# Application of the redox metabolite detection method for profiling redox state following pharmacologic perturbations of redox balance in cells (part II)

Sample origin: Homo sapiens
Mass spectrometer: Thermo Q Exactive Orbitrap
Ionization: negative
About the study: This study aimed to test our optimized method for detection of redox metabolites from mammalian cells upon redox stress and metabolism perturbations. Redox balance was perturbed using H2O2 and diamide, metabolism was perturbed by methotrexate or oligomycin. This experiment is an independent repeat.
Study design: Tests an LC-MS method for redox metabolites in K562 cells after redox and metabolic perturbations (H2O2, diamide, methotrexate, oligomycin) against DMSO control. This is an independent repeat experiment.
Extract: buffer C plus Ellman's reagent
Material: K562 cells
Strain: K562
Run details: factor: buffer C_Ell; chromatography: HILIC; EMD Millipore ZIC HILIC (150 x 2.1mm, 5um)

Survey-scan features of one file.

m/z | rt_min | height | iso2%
449.250 | 1.66 | 1.2e5 | -
286.135 | 1.66 | 9.8e4 | -
467.305 | 1.66 | 9.7e4 | -
508.474 | 1.66 | 9.3e4 | -
529.305 | 1.66 | 7.8e4 | -
534.489 | 1.68 | 6.5e5 | -
365.343 | 1.68 | 3.9e5 | -
239.060 | 1.68 | 3.9e5 | -
388.253 | 1.68 | 3.4e5 | -
425.258 | 1.68 | 1.4e5 | -
390.269 | 1.68 | 1.4e5 | -
697.485 | 1.68 | 8.4e4 | -
868.576 | 1.69 | 1.0e6 | -
536.505 | 1.69 | 9.4e5 | -
844.577 | 1.69 | 8.8e5 | -
866.561 | 1.69 | 8.1e5 | -
722.517 | 1.69 | 7.7e5 | -
842.561 | 1.69 | 7.1e5 | -
353.201 | 1.69 | 6.2e5 | -
894.592 | 1.69 | 5.0e5 | -
259.112 | 1.69 | 4.8e5 | -
778.565 | 1.69 | 4.7e5 | -
309.280 | 1.69 | 4.6e5 | -
892.576 | 1.69 | 4.4e5 | -
91.177 | 1.69 | 4.3e5 | -
397.227 | 1.69 | 4.2e5 | -
388.156 | 1.69 | 3.7e5 | -
336.328 | 1.69 | 3.6e5 | -
327.233 | 1.69 | 3.5e5 | -
688.496 | 1.69 | 3.4e5 | -
786.535 | 1.69 | 3.4e5 | -
91.176 | 1.69 | 3.2e5 | -
816.543 | 1.69 | 3.0e5 | -
671.468 | 1.69 | 2.9e5 | -
872.608 | 1.69 | 2.9e5 | -
700.533 | 1.69 | 2.9e5 | -
381.232 | 1.69 | 2.8e5 | -
776.552 | 1.69 | 2.7e5 | -
644.601 | 1.69 | 2.4e5 | -
441.253 | 1.69 | 2.3e5 | -
689.477 | 1.69 | 2.3e5 | -
832.575 | 1.69 | 2.2e5 | -
339.327 | 1.69 | 2.0e5 | -
266.119 | 1.69 | 1.9e5 | -
337.312 | 1.69 | 1.8e5 | -
698.562 | 1.69 | 1.5e5 | -
362.238 | 1.69 | 1.4e5 | -
281.125 | 1.69 | 1.3e5 | -
485.279 | 1.69 | 1.2e5 | -
307.264 | 1.69 | 1.2e5 | -
419.257 | 1.69 | 1.0e5 | -
698.489 | 1.69 | 1.0e5 | -
363.327 | 1.69 | 1.0e5 | -
698.517 | 1.69 | 1.0e5 | -
239.149 | 1.69 | 9.0e4 | -
646.616 | 1.69 | 8.5e4 | -
298.157 | 1.69 | 8.4e4 | -
663.463 | 1.69 | 8.2e4 | -
614.459 | 1.69 | 6.4e4 | -
349.207 | 1.69 | 6.0e4 | -
716.527 | 1.73 | 6.1e5 | -
297.244 | 1.73 | 6.1e5 | -
806.596 | 1.73 | 5.9e5 | -
804.581 | 1.73 | 4.5e5 | -
89.024 | 1.73 | 3.7e5 | -
700.503 | 1.73 | 3.7e5 | -
269.249 | 1.73 | 3.5e5 | -
303.233 | 1.73 | 2.4e5 | -
289.024 | 1.73 | 2.4e5 | -
645.453 | 1.73 | 2.4e5 | -
739.501 | 1.73 | 2.2e5 | -
329.249 | 1.73 | 2.2e5 | -
438.992 | 1.73 | 2.2e5 | -
91.289 | 1.73 | 2.1e5 | -
509.288 | 1.73 | 2.0e5 | -
91.288 | 1.73 | 2.0e5 | -
672.500 | 1.73 | 1.9e5 | -
225.133 | 1.73 | 1.6e5 | -
305.249 | 1.73 | 1.5e5 | -
407.166 | 1.73 | 1.1e5 | -
297.153 | 1.75 | 8.6e5 | -
299.259 | 1.75 | 3.7e5 | -
267.233 | 1.75 | 2.5e5 | -
241.217 | 1.76 | 1.1e6 | -
260.992 | 1.76 | 1.0e6 | -
391.025 | 1.76 | 9.9e5 | 97
180.013 | 1.76 | 9.3e5 | -
224.002 | 1.76 | 8.3e5 | -
761.551 | 1.76 | 5.6e5 | -
271.228 | 1.76 | 5.3e5 | -
259.985 | 1.76 | 4.8e5 | -
699.500 | 1.76 | 4.4e5 | -
279.233 | 1.76 | 3.9e5 | -
673.485 | 1.76 | 3.6e5 | -
242.007 | 1.76 | 3.3e5 | -
394.007 | 1.76 | 2.9e5 | -
223.028 | 1.76 | 2.3e5 | -
293.143 | 1.76 | 2.3e5 | -
616.474 | 1.76 | 2.2e5 | -
300.262 | 1.76 | 2.1e5 | -
617.476 | 1.76 | 2.0e5 | -
257.990 | 1.76 | 1.9e5 | -
324.292 | 1.76 | 1.7e5 | -
369.981 | 1.76 | 1.7e5 | -
253.217 | 1.78 | 1.0e6 | -
334.994 | 1.78 | 8.9e5 | -
276.988 | 1.78 | 5.3e5 | -
305.019 | 1.78 | 4.5e5 | -
225.186 | 1.78 | 3.0e5 | -
420.034 | 1.78 | 1.0e5 | -
274.000 | 1.80 | 8.6e5 | -
290.991 | 1.80 | 8.2e5 | -
275.979 | 1.80 | 7.9e5 | -
481.038 | 1.80 | 3.8e5 | -
522.284 | 1.80 | 3.8e5 | -
806.560 | 1.80 | 3.3e5 | -
597.305 | 1.80 | 3.1e5 | -
168.966 | 1.80 | 2.9e5 | -
337.013 | 1.80 | 2.7e5 | -
506.978 | 1.80 | 2.4e5 | -
334.002 | 1.80 | 2.3e5 | -
295.228 | 1.80 | 2.3e5 | -
251.013 | 1.80 | 2.1e5 | -
261.005 | 1.80 | 1.7e5 | -
244.997 | 1.80 | 1.5e5 | -
256.998 | 1.80 | 1.3e5 | -
426.987 | 1.82 | 1.8e5 | -
277.144 | 1.82 | 1.4e5 | -
317.990 | 1.84 | 1.0e6 | -
818.973 | 1.84 | 8.7e5 | -
584.359 | 1.84 | 7.8e5 | -
138.020 | 1.84 | 4.4e5 | -
167.005 | 1.84 | 4.0e5 | -
233.155 | 1.84 | 3.8e5 | -
306.999 | 1.84 | 3.6e5 | -
80.965 | 1.84 | 3.3e5 | -
269.212 | 1.84 | 3.0e5 | -
522.921 | 1.84 | 3.0e5 | -
524.300 | 1.84 | 3.0e5 | -
457.237 | 1.84 | 2.8e5 | -
297.047 | 1.84 | 2.8e5 | -
508.906 | 1.84 | 2.4e5 | -
322.998 | 1.84 | 2.3e5 | -
464.315 | 1.84 | 2.1e5 | -
351.004 | 1.84 | 1.6e5 | -
336.000 | 1.84 | 1.6e5 | -
351.128 | 1.84 | 1.6e5 | -
228.023 | 1.84 | 1.6e5 | -
485.993 | 1.84 | 1.6e5 | -
323.081 | 1.84 | 1.5e5 | -
264.161 | 1.84 | 1.5e5 | -
558.334 | 1.84 | 1.5e5 | -
239.129 | 1.84 | 1.4e5 | -
298.248 | 1.84 | 1.1e5 | -
764.569 | 1.87 | 8.0e5 | -
349.977 | 1.87 | 7.2e5 | -
480.311 | 1.87 | 6.2e5 | -
478.294 | 1.87 | 6.0e5 | -
291.125 | 1.87 | 5.2e5 | -
435.253 | 1.87 | 4.6e5 | -
409.237 | 1.87 | 4.5e5 | -
272.124 | 1.87 | 4.5e5 | -
354.102 | 1.87 | 3.3e5 | -
408.959 | 1.87 | 2.9e5 | -
795.562 | 1.87 | 2.8e5 | -
364.968 | 1.87 | 2.6e5 | -
293.645 | 1.87 | 2.4e5 | -
407.222 | 1.87 | 1.9e5 | -
251.483 | 1.87 | 1.9e5 | -
604.328 | 1.87 | 1.7e5 | -
294.179 | 1.87 | 1.7e5 | -
542.347 | 1.87 | 1.6e5 | -
257.982 | 1.87 | 1.5e5 | -
272.231 | 1.87 | 1.4e5 | -
334.981 | 1.87 | 1.3e5 | -
335.223 | 1.87 | 1.2e5 | -
614.459 | 1.87 | 9.9e4 | -
456.973 | 1.89 | 1.1e6 | 45
639.902 | 1.89 | 4.1e5 | -
352.981 | 1.89 | 3.8e5 | -
367.065 | 1.89 | 3.6e5 | -
452.279 | 1.89 | 3.3e5 | -
551.956 | 1.89 | 2.6e5 | -
599.321 | 1.89 | 1.5e5 | -
185.155 | 1.91 | 8.2e5 | -
332.975 | 1.91 | 3.8e5 | -
365.118 | 1.91 | 3.7e5 | -
499.293 | 1.91 | 3.6e5 | -
101.061 | 1.91 | 3.3e5 | -
394.966 | 1.91 | 3.2e5 | -
554.312 | 1.91 | 2.1e5 | -
239.140 | 1.91 | 1.5e5 | -
235.171 | 1.91 | 1.5e5 | -
540.330 | 1.91 | 1.4e5 | -
334.972 | 1.91 | 1.4e5 | -
515.991 | 1.91 | 1.4e5 | -
337.239 | 1.91 | 1.1e5 | -
315.254 | 1.91 | 1.1e5 | -
672.499 | 1.91 | 1.1e5 | -
417.338 | 1.91 | 9.8e4 | -
